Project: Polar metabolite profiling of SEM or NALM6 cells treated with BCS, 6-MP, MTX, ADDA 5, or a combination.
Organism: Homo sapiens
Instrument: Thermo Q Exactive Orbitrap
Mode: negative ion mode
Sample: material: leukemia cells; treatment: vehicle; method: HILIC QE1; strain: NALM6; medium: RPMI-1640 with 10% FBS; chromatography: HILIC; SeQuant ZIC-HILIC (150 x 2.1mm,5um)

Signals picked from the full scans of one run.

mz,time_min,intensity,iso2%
167.005,5.03,4.8e6,-
350.010,5.03,3.1e6,-
416.948,5.03,3.0e6,11
123.015,5.03,2.4e6,-
426.938,5.03,2.0e6,-
170.010,5.03,1.9e6,-
125.047,5.03,1.7e6,-
255.234,5.03,1.6e6,-
379.979,5.03,1.4e6,-
760.964,5.03,1.1e6,-
249.062,5.03,1.0e6,-
168.013,5.03,9.2e5,-
261.062,5.03,8.9e5,-
242.176,5.03,8.5e5,-
166.015,5.03,7.8e5,-
217.020,5.03,7.7e5,-
214.010,5.03,7.3e5,-
203.083,5.03,6.9e5,-
171.030,5.03,6.9e5,-
230.009,5.03,6.8e5,-
131.091,5.03,6.3e5,-
321.001,5.03,6.1e5,-
814.920,5.03,6.1e5,-
283.265,5.03,6.0e5,-
153.031,5.03,5.7e5,-
229.083,5.03,5.7e5,-
357.095,5.03,5.4e5,-
83.014,5.03,5.3e5,-
343.967,5.03,5.2e5,-
506.949,5.03,4.9e5,-
269.039,5.05,5.5e6,-
586.993,5.05,3.9e6,9
594.979,5.05,1.8e6,-
347.043,5.05,1.6e6,-
261.966,5.05,6.1e5,-
99.009,5.06,1.2e6,-
212.057,5.09,2.2e6,-
229.987,5.17,8.9e6,18
89.024,5.17,8.4e6,-
350.976,5.17,7.9e6,-
272.003,5.17,4.4e6,-
303.975,5.17,2.7e6,-
232.974,5.17,2.2e6,-
227.005,5.17,1.1e6,-
249.062,5.17,7.1e5,-
322.981,5.17,6.9e5,-
154.058,5.19,2.1e6,-
148.044,5.19,9.3e5,-
198.004,5.19,5.6e5,-
245.972,5.21,7.0e6,4
260.993,5.21,4.3e6,-
351.012,5.21,2.0e6,-
641.945,5.21,1.4e6,-
255.233,5.21,1.3e6,-
410.960,5.21,1.3e6,-
261.967,5.21,1.3e6,-
587.996,5.21,7.9e5,-
277.961,5.21,5.9e5,-
426.955,5.21,5.6e5,-
181.992,5.22,8.0e6,-
276.988,5.22,7.4e6,-
233.030,5.22,6.8e6,2
138.002,5.22,6.5e6,4
381.982,5.22,4.6e6,-
155.993,5.22,4.1e6,-
426.938,5.22,3.4e6,-
350.009,5.22,3.0e6,-
416.947,5.22,2.8e6,-
391.034,5.22,2.8e6,-
625.950,5.22,2.4e6,-
380.987,5.22,2.4e6,-
136.040,5.22,2.3e6,-
217.020,5.22,2.1e6,-
316.040,5.22,2.0e6,-
112.954,5.22,1.9e6,-
379.979,5.22,1.9e6,-
170.010,5.22,1.7e6,-
229.977,5.22,1.4e6,-
167.994,5.22,1.3e6,-
382.965,5.22,1.3e6,-
214.072,5.22,1.3e6,-
306.020,5.22,1.3e6,-
398.957,5.22,1.2e6,-
98.743,5.22,1.2e6,-
144.997,5.22,1.2e6,-
187.022,5.22,1.0e6,-
152.035,5.22,9.4e5,-
107.991,5.22,9.3e5,-
170.995,5.22,9.0e5,-
242.982,5.22,9.0e5,-
283.265,5.22,8.4e5,-
200.998,5.22,7.9e5,-
201.982,5.22,7.9e5,-
257.971,5.22,7.7e5,-
372.958,5.22,7.6e5,-
278.984,5.22,7.6e5,-
319.003,5.22,7.6e5,-
231.983,5.22,7.3e5,-
230.008,5.22,7.3e5,-
161.036,5.22,7.1e5,-
87.885,5.22,7.1e5,-
593.980,5.22,7.0e5,-
293.176,5.22,7.0e5,-
233.972,5.22,6.9e5,-
343.967,5.22,6.9e5,-
154.963,5.22,6.8e5,-
273.006,5.22,6.7e5,-
384.976,5.22,6.5e5,-
321.001,5.22,6.3e5,-
87.883,5.22,5.9e5,-
230.982,5.22,5.5e5,-
794.935,5.22,5.5e5,-
192.030,5.22,5.4e5,-
144.030,5.22,5.2e5,-
199.991,5.22,4.9e5,-
366.971,5.27,1.7e6,-
284.845,5.33,1.1e6,-
321.985,5.33,6.2e5,-
276.988,5.34,7.3e6,9
260.993,5.34,4.8e6,-
391.034,5.34,4.6e6,-
426.938,5.34,3.1e6,-
381.982,5.34,2.9e6,-
586.993,5.34,2.5e6,-
316.040,5.34,2.0e6,-
416.947,5.34,1.9e6,-
382.966,5.34,1.8e6,10
351.012,5.34,1.7e6,-
289.038,5.34,1.7e6,-
246.023,5.34,1.6e6,-
474.959,5.34,1.6e6,-
380.987,5.34,1.5e6,-
245.016,5.34,1.5e6,-
373.022,5.34,1.4e6,-
594.979,5.34,1.1e6,-
390.037,5.34,1.1e6,-
378.971,5.34,1.0e6,-
305.052,5.34,9.7e5,-
398.957,5.34,8.0e5,-
294.994,5.34,6.0e5,-
286.843,5.34,5.8e5,-
366.987,5.34,5.5e5,-
349.059,5.34,5.3e5,-
229.987,5.35,4.9e6,-
123.999,5.35,4.4e6,-
106.996,5.35,4.2e6,-
759.969,5.35,3.5e6,-
350.010,5.35,3.0e6,-
273.977,5.35,1.7e6,-
306.020,5.35,1.6e6,-
185.987,5.35,1.5e6,-
261.010,5.35,1.5e6,-
255.233,5.35,1.1e6,-
319.004,5.35,7.3e5,-
183.013,5.35,6.6e5,-
288.041,5.35,5.9e5,-
272.003,5.41,4.0e6,-
367.006,5.41,9.6e5,-
780.948,5.41,4.9e5,-
89.025,5.43,9.4e6,-
229.987,5.43,5.7e6,17
350.976,5.43,4.2e6,13
397.964,5.43,3.6e6,-
260.994,5.43,2.5e6,-
273.977,5.43,2.0e6,-
760.965,5.43,1.9e6,-
625.950,5.43,1.9e6,-
303.975,5.43,1.8e6,-
275.980,5.43,1.8e6,-
232.974,5.43,1.5e6,-
233.982,5.43,1.2e6,-
641.945,5.43,1.2e6,-
410.961,5.43,1.0e6,-
277.944,5.43,9.8e5,-
134.047,5.43,5.6e5,-
261.949,5.43,5.5e5,-
233.031,5.46,8.0e6,-
245.972,5.46,3.7e6,-
228.013,5.51,8.0e6,-
335.017,5.51,4.2e6,-
350.976,5.51,2.2e6,-
269.039,5.53,6.9e6,-
245.972,5.53,2.0e6,-
350.009,5.53,1.7e6,-
350.993,5.53,1.2e6,-
641.945,5.53,6.5e5,-
276.988,5.54,3.8e6,-
390.037,5.54,3.6e6,-
260.993,5.54,3.0e6,-
426.938,5.54,2.3e6,-
289.038,5.54,2.2e6,-
373.022,5.54,1.9e6,-
226.997,5.54,1.8e6,-
167.994,5.54,1.7e6,-
379.979,5.54,1.3e6,-
316.040,5.54,1.3e6,-
245.016,5.54,1.1e6,-
305.052,5.54,1.1e6,-
261.010,5.54,1.0e6,-
246.023,5.54,9.5e5,-
